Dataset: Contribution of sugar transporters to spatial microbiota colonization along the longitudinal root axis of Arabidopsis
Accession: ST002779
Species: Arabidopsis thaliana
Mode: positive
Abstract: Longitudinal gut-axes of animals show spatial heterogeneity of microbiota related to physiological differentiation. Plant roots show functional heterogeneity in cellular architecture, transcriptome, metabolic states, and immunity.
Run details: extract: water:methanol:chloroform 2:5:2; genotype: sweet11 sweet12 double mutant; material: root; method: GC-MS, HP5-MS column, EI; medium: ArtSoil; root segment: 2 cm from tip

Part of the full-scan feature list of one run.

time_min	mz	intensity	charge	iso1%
15.63	187.1	2.0e4	-	-
15.63	243.1	1.9e4	1	23
15.63	81.1	1.8e4	-	-
15.63	98.1	1.8e4	-	-
15.63	143.1	1.7e4	-	-
15.63	111.1	1.3e4	-	-
15.63	134.0	1.3e4	-	-
15.63	229.1	1.3e4	-	-
15.63	72.1	1.2e4	-	-
15.64	313.3	6.2e5	1	25
15.64	159.0	1.9e4	1	17
15.64	171.0	1.2e4	-	-
15.64	257.2	1.2e4	1	29
15.64	71.1	1.1e4	-	-
15.94	259.1	6.2e4	1	23
15.94	189.1	3.3e4	1	21
15.94	359.1	1.3e4	1	28
15.95	100.0	1.8e4	-	-
16.00	258.1	7.7e4	-	-
16.00	73.1	4.6e4	-	-
16.00	159.0	2.8e4	1	15
16.00	243.1	2.2e4	1	23
16.05	218.1	1.2e4	-	-
16.10	217.1	3.1e4	-	-
16.11	361.2	2.1e4	1	33
16.12	204.1	2.2e4	-	-
16.24	147.1	1.2e5	1	16
16.24	73.1	1.0e5	1	9
16.24	265.1	4.5e4	1	26
16.24	133.0	1.8e4	1	17
16.24	103.0	1.7e4	1	13
16.24	291.1	1.2e4	-	-
16.24	305.1	1.9e5	1	30
16.24	217.1	1.8e5	1	22
16.24	318.1	1.0e5	-	-
16.24	191.1	8.9e4	1	19
16.24	319.1	4.5e4	-	-
16.24	204.1	3.9e4	1	24
16.24	129.0	2.0e4	1	17
16.24	432.2	2.0e4	-	-
16.24	320.1	1.9e4	1	31
16.24	433.2	1.7e4	1	46
16.24	367.2	1.6e4	1	35
16.24	221.1	1.5e4	1	23
16.44	319.1	1.1e4	1	30
16.44	327.3	1.2e4	1	28
16.86	337.2	1.1e4	1	29
16.92	95.1	1.2e4	-	-
16.97	333.1	2.0e4	1	36
16.99	357.2	5.4e4	1	32
17.05	67.0	1.3e4	-	-
17.05	341.3	6.3e5	1	27
17.05	117.0	4.8e5	1	10
17.05	132.0	2.8e5	-	-
17.05	73.1	2.5e5	1	10
17.05	129.0	2.0e5	1	14
17.05	145.1	1.9e5	1	13
17.05	75.0	1.9e5	1	7
17.05	356.3	8.9e4	1	27
17.05	201.1	7.2e4	-	-
17.05	131.0	6.9e4	-	-
17.05	133.0	6.4e4	-	-
17.05	313.2	4.0e4	1	28
17.05	69.1	3.9e4	-	-
17.05	297.3	3.6e4	1	27
17.05	83.1	2.7e4	-	-
17.05	97.1	2.5e4	-	-
17.05	116.1	2.5e4	-	-
17.05	185.1	2.4e4	1	18
17.05	257.2	2.4e4	1	25
17.05	187.1	2.3e4	-	-
17.05	159.1	2.1e4	1	16
17.05	95.1	2.1e4	-	-
17.05	98.1	2.1e4	-	-
17.05	81.1	2.0e4	-	-
17.05	143.0	1.7e4	-	-
17.05	111.1	1.6e4	-	-
17.05	134.0	1.6e4	-	-
17.05	71.1	1.4e4	-	-
17.05	171.1	1.4e4	1	21
17.05	271.2	1.2e4	1	28
17.05	84.1	1.1e4	-	-
17.07	202.1	2.2e4	-	-
17.09	299.1	3.3e4	1	27
17.09	315.1	2.1e4	1	28
17.09	191.1	1.2e4	1	19
17.09	227.0	2.9e4	1	24
17.09	211.0	2.1e4	1	16
17.09	243.1	1.7e4	-	-
17.12	414.2	7.5e4	1	35
17.12	242.1	2.3e4	-	-
17.12	156.1	1.6e4	-	-
17.12	128.0	1.1e4	-	-
17.12	183.1	1.1e4	1	22
17.12	325.1	1.1e4	-	-
17.20	333.1	1.9e4	-	-
17.82	315.1	1.2e4	1	25
17.91	73.0	2.9e4	1	10
17.91	387.1	2.1e4	1	36
17.92	299.1	2.4e4	1	27
18.24	281.0	1.2e4	1	29
18.77	73.0	2.1e4	-	-
19.10	361.2	1.7e4	1	29
19.10	217.1	1.2e4	-	-
19.11	73.1	2.3e4	1	12
19.13	355.1	1.8e4	1	39
19.13	281.0	1.5e4	1	29
19.13	221.1	1.4e4	1	24
19.51	186.1	2.0e4	1	18
19.96	103.0	2.0e4	1	11
19.96	129.0	1.9e4	1	17
19.96	361.2	2.2e5	1	32
19.96	217.1	8.0e4	1	24
19.96	73.1	7.8e4	1	10
19.96	437.2	3.3e4	1	38
19.96	271.1	2.9e4	1	26
19.96	169.1	2.7e4	1	15
19.96	221.1	2.4e4	1	23
19.96	243.1	1.7e4	1	26
19.96	429.1	1.7e4	1	42
19.96	191.0	1.6e4	1	20
19.96	319.1	1.4e4	-	-
19.96	451.2	1.3e4	1	42
19.96	355.1	2.4e4	1	34
19.96	281.0	2.0e4	1	28
20.01	239.2	1.3e4	1	18
20.11	239.2	1.7e4	1	19
20.11	148.0	1.2e4	-	-
20.57	185.1	3.8e4	1	11
20.66	204.1	2.0e4	1	25
20.67	361.2	1.6e4	1	31
20.74	355.1	2.5e4	1	35
20.74	281.0	2.5e4	1	33
20.74	221.1	2.3e4	1	24
20.74	73.1	2.3e4	-	-
20.74	429.1	1.8e4	1	45
21.12	267.2	1.9e4	1	28
21.19	267.2	2.2e4	1	21
21.19	201.1	1.3e4	1	19
21.19	341.2	1.1e4	1	27
21.20	73.1	2.8e4	-	-
21.21	148.0	1.7e4	-	-
21.47	355.1	2.9e4	1	37
21.47	221.1	2.8e4	1	21
21.47	429.1	1.8e4	1	45
21.62	204.1	1.2e4	-	-
21.63	217.1	1.6e4	-	-
21.95	324.1	1.8e4	1	34
21.95	361.2	1.5e4	1	33
21.99	204.1	1.7e5	1	20
21.99	73.1	3.8e4	1	13
21.99	191.0	3.6e4	1	21
21.99	217.1	3.2e4	-	-
22.15	221.1	2.8e4	1	25
22.15	355.1	2.9e4	1	38
22.15	429.1	1.9e4	1	46
22.87	221.1	2.1e4	1	23
22.88	355.1	2.0e4	1	31
22.88	429.1	1.3e4	1	45
23.32	129.0	1.3e4	-	-
23.33	343.3	1.1e4	1	28
23.52	83.1	1.5e4	1	13
23.52	129.1	1.1e4	-	-
23.52	255.1	1.1e4	1	22
23.70	221.1	1.5e4	1	26
23.70	355.1	1.4e4	1	36
23.92	73.0	2.8e4	-	-
23.92	145.1	2.6e4	-	-
23.92	121.1	2.3e4	-	-
23.92	133.0	2.3e4	-	-
23.92	95.1	2.3e4	-	-
23.92	255.2	2.1e4	1	23
23.92	119.1	2.1e4	-	-
23.92	161.1	1.7e4	-	-
23.92	109.1	1.7e4	-	-
23.92	135.1	1.6e4	-	-
23.92	149.1	1.4e4	1	16
23.92	160.1	1.4e4	-	-
23.92	120.1	1.3e4	-	-
23.92	71.1	1.2e4	-	-
23.92	85.1	1.1e4	1	11
23.92	91.0	1.1e4	-	-
23.92	396.4	7.0e4	1	36
23.92	129.1	7.0e4	1	17
23.92	357.4	6.8e4	1	29
23.92	486.5	3.1e4	1	40
23.92	381.4	3.0e4	1	32
23.92	107.1	2.0e4	-	-
23.92	356.3	1.9e4	-	-
23.92	81.1	1.7e4	-	-
23.92	159.1	1.7e4	-	-
23.92	105.1	1.6e4	-	-
23.92	275.2	1.4e4	1	26
23.92	163.1	1.4e4	-	-
23.92	93.0	1.3e4	-	-
23.92	143.1	1.2e4	-	-
23.92	217.1	1.2e4	1	25
23.92	213.1	1.2e4	-	-
23.93	69.1	1.2e4	-	-
24.67	221.1	1.2e4	1	23
